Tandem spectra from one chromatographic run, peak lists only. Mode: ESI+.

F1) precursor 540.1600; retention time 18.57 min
147.066 17
148.064 4
149.045 49
149.063 10
150.044 12
151.042 34
167.056 4
221.085 6
222.085 5
223.080 12
225.060 7
281.052 29
282.052 28
283.049 100
284.049 33
285.046 37
299.061 16
300.062 15
301.060 60
302.060 20
303.057 26
328.963 11
329.963 7
330.962 9
343.016 13
344.016 5
345.013 13
346.975 11
347.976 5
348.972 10
361.027 6
363.023 10
417.035 23
418.036 17
419.033 63
507.106 4

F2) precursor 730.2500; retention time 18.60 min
184.060 49
185.009 3
237.050 11
681.145 100
711.718 4
712.714 2

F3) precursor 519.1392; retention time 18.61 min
118.915 2
136.926 2
147.066 23
149.045 49
167.055 4
189.119 2
207.964 2
221.085 13
223.064 7
225.044 6
246.836 3
278.742 2
281.051 100
299.062 59
326.967 20
341.018 12
344.977 23
359.031 7
381.111 2
415.036 20
419.960 2
435.771 2
456.674 3
456.738 2

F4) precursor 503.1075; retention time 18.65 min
147.066 38
149.045 98
167.056 11
221.085 28
239.095 7
281.052 100
299.062 56
326.966 34
341.018 26
344.977 39
359.029 13
399.005 2
415.037 41

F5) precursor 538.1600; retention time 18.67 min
147.066 27
149.045 69
150.044 9
151.042 21
167.055 7
169.053 3
207.034 2
221.085 15
222.087 4
223.066 11
224.064 3
225.060 9
239.095 4
281.052 87
282.052 40
283.049 100
299.062 49
300.062 20
301.059 63
326.966 6
327.966 6
328.964 17
341.019 9
342.019 7
343.016 19
344.977 7
345.976 6
346.975 18
357.071 3
359.027 5
360.031 5
361.027 15
415.038 11
416.038 15
417.035 78
505.110 5

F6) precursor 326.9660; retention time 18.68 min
123.052 4
131.066 6
133.049 30
136.993 11
159.085 6
174.946 9
177.175 3
185.241 9
193.089 4
215.177 19
221.189 37
237.205 9
239.302 16
250.960 38
253.262 31
263.277 6
265.215 9
269.327 7
281.249 13
283.278 10
293.270 7
295.247 6
298.020 6
309.273 100

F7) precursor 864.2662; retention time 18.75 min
149.045 14
199.800 3
221.084 6
223.064 11
225.043 7
228.281 3
237.080 63
256.727 4
266.999 14
281.052 35
285.010 33
299.062 22
324.990 5
341.018 42
355.070 100
359.030 23
429.090 10
443.214 4
444.978 4
456.200 4
835.250 3

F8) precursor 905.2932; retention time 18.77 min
517.149 16
518.258 27
526.419 17
544.301 23
620.252 16
629.593 13
648.402 21
683.114 13
701.557 19
754.622 14
780.493 25
781.532 21
782.544 28
784.651 12
802.653 17
804.684 22
813.861 12
816.996 100
820.897 32
830.474 34
831.631 23
840.455 20
842.527 13
844.728 37
846.712 60
847.655 34
858.599 12
864.358 14
866.989 18
867.625 19
868.705 37
872.531 20
877.259 21
886.672 42
887.579 82
888.828 47

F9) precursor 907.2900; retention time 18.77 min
300.283 4
429.164 5
478.356 11
504.295 45
505.376 9
526.185 7
565.272 13
575.184 4
579.465 6
602.250 6
607.482 5
624.373 18
625.345 14
626.796 4
650.398 5
673.196 6
685.113 6
747.532 7
757.380 5
761.660 5
780.477 13
781.839 12
787.546 19
819.208 14
822.387 5
827.480 4
832.632 4
846.621 100
847.493 87
848.320 10
851.643 10
861.723 6
878.714 7
888.983 4
890.277 6
893.536 5

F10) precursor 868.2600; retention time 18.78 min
98.063 44
135.929 41
184.797 39
228.907 38
232.259 52
237.080 93
254.195 41
340.165 45
343.017 71
344.028 55
355.070 100
356.073 55
357.063 67
358.066 66
359.051 35
395.470 42
413.988 42
415.395 40
432.483 49
465.040 52
473.080 48
504.554 42
600.502 46
635.212 51
641.236 49
671.824 42
700.630 46

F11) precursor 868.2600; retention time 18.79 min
282.979 3
343.104 5
355.052 16
356.050 15
357.098 35
358.110 11
359.101 11
371.213 3
372.182 3
373.196 7
374.193 3
429.138 3
431.153 10
432.211 8
433.154 5
446.149 5
447.227 11
448.321 5
449.205 3
504.107 7
505.103 13
506.093 5
507.047 8
521.239 3
522.198 3
579.178 8
580.146 6
581.170 7
782.626 15
783.731 3
802.387 3
803.299 4
817.129 5
818.524 27
819.244 100
833.232 37

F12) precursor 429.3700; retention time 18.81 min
137.136 3
149.105 4
163.161 19
165.086 100
175.143 6
177.109 4
179.120 3
189.155 3
191.111 6
201.123 3
203.133 3
205.148 21
215.157 3
219.136 9
233.266 3
247.281 3
261.189 3
275.218 3
289.231 4
303.265 4
317.305 4
331.272 3
341.053 23
345.291 3
359.187 6
373.399 4
383.413 2
401.382 21
411.379 26

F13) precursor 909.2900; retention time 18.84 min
443.517 12
504.427 29
526.328 12
527.187 21
577.602 12
582.204 13
605.123 29
624.336 18
627.280 100
653.705 32
707.479 19
727.734 28
728.694 20
755.656 14
779.208 16
780.748 80
781.746 96
810.377 13
821.493 13
823.624 13
831.661 12
832.688 27
833.565 32
834.877 20
846.365 24
849.676 21
850.639 28
851.638 22
852.700 28
871.427 33
874.660 37
876.620 19
879.636 16
890.721 16
891.723 17
892.883 27

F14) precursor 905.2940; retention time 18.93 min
502.364 17
505.356 26
513.246 17
518.109 19
570.419 21
609.144 19
648.557 20
672.602 21
683.090 27
715.103 37
727.600 42
729.738 44
742.807 22
754.747 29
780.824 39
781.711 20
782.446 28
785.936 27
801.372 26
802.857 36
816.949 75
819.773 47
820.758 20
828.581 60
829.592 63
830.604 43
845.744 50
846.499 54
847.280 27
849.445 53
861.991 24
863.555 27
865.554 31
869.410 17
887.735 100
888.689 64

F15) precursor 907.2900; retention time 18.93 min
218.900 27
299.151 20
430.332 24
504.481 40
505.370 22
518.441 20
536.971 17
606.295 37
611.115 22
624.419 48
626.111 45
632.232 33
677.683 17
685.120 19
689.465 17
705.049 22
759.042 27
769.760 19
782.573 18
787.450 29
806.780 34
819.225 42
820.586 24
822.736 82
846.475 28
847.621 77
849.851 34
850.562 40
851.578 100
865.627 22
870.808 20
874.632 24
877.922 33
888.812 52
889.778 37
890.894 25

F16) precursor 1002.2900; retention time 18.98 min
141.059 12
149.046 33
150.028 11
186.235 11
221.082 19
223.067 15
247.233 9
251.952 12
267.000 21
268.999 19
281.050 36
282.054 23
283.049 34
285.010 49
286.010 21
287.008 35
301.060 23
325.385 12
330.061 11
340.068 9
341.018 48
342.021 22
343.016 51
344.016 23
355.070 100
356.071 54
357.069 91
358.069 29
359.027 29
361.028 29
431.086 15
541.052 11
681.917 14
762.099 15

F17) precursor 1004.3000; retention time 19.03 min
988.218 80
1002.428 78
1002.618 88
1002.720 100

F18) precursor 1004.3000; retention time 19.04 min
357.020 16
373.118 10
430.021 9
431.038 15
432.114 15
433.154 14
504.184 7
505.108 12
506.135 15
507.091 21
968.419 30
969.222 100

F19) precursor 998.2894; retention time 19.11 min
90.041 2
135.925 2
147.067 4
149.045 15
164.941 2
188.141 2
207.033 5
220.863 2
221.085 7
223.064 10
225.043 11
267.000 21
281.052 36
285.010 33
299.062 23
324.909 2
326.969 3
339.037 2
341.018 51
355.070 100
359.029 33
371.104 5
415.038 6
429.089 9
431.357 2
509.476 3
545.794 3
761.184 2
764.938 3
898.793 2

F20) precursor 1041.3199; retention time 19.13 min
593.097 10
635.294 6
714.987 9
740.531 25
743.460 10
751.970 10
771.438 15
780.492 33
781.514 47
785.113 7
807.572 17
842.454 18
857.598 11
864.448 17
865.580 26
879.108 10
882.660 11
914.250 6
920.803 40
921.587 30
925.549 5
955.424 16
956.299 11
980.385 23
981.570 49
982.500 100
985.493 27
988.848 30
995.846 16
996.875 7
997.626 22
1008.667 10
1010.027 15
1022.447 37
1023.708 11
1032.523 11

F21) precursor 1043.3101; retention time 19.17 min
273.237 18
585.676 13
669.448 26
725.224 20
743.265 12
761.365 16
779.146 16
780.605 16
789.540 16
797.717 20
806.706 30
807.616 16
827.509 18
831.586 16
889.102 22
900.614 14
901.472 11
907.698 28
922.670 18
923.727 38
927.688 14
929.480 16
944.317 14
955.055 13
958.518 100
967.377 26
969.834 18
980.525 21
983.768 22
985.740 33
1005.482 39
1008.198 48
1013.109 23
1013.775 13
1025.122 17
1025.824 65

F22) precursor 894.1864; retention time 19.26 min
757.050 8
771.084 2
808.608 3
845.083 35
857.849 3
859.117 100
859.745 2
861.092 16
876.206 7
877.154 58

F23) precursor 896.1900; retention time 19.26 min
759.112 5
847.097 32
859.859 4
861.124 100
863.079 14
878.127 6
879.137 55
879.819 3

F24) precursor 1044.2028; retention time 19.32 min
806.647 2
807.664 4
832.119 5
904.911 3
906.242 5
920.173 3
959.512 2
960.379 5
980.271 2
985.372 3
992.501 2
994.029 100
995.104 2
1009.446 13
1010.166 36
1027.294 3

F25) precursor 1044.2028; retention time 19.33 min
806.734 5
831.031 2
891.145 3
905.119 6
983.774 3
993.128 100
1008.628 17
1009.292 31
1025.985 3
1027.277 4

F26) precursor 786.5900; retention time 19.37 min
184.067 100
185.063 24
186.053 10
727.546 2

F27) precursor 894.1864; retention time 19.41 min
757.146 2
771.074 16
786.087 3
787.104 45
808.642 6
837.523 5
838.571 2
845.175 14
859.148 28
861.027 8
875.335 4
876.519 34
877.180 100
878.210 4

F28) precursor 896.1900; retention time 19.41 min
772.285 3
773.207 11
787.204 4
788.354 8
789.160 30
847.196 7
860.398 4
861.314 18
863.153 4
877.702 10
879.040 100
879.879 2
880.518 3

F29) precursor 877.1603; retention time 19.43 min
353.735 5
451.333 9
464.273 4
502.458 7
509.324 39
528.488 14
585.478 5
654.746 4
683.062 6
694.194 5
756.989 12
771.110 100
773.143 6
774.919 4
787.020 64
787.844 12
788.977 17
791.889 9
792.628 7
794.740 6
795.643 7
806.597 9
807.729 8
816.729 7
817.705 9
818.741 10
819.578 9
827.704 6
840.674 25
841.677 19
844.539 4
845.206 31
858.586 14
859.419 60
860.371 11
861.150 5

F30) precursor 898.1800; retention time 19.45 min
774.339 3
775.169 10
789.167 3
790.257 9
791.148 27
839.594 3
840.590 12
848.642 2
849.266 4
863.283 10
865.187 2
879.905 10
881.074 100
881.833 7

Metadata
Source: Homo sapiens
MS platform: LTQ Velos ETD
Study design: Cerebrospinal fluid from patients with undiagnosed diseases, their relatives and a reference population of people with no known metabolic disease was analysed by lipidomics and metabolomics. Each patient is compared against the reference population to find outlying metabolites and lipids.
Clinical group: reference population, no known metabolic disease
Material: cerebrospinal fluid
Method: LC-MS/MS lipidomics, positive mode
Data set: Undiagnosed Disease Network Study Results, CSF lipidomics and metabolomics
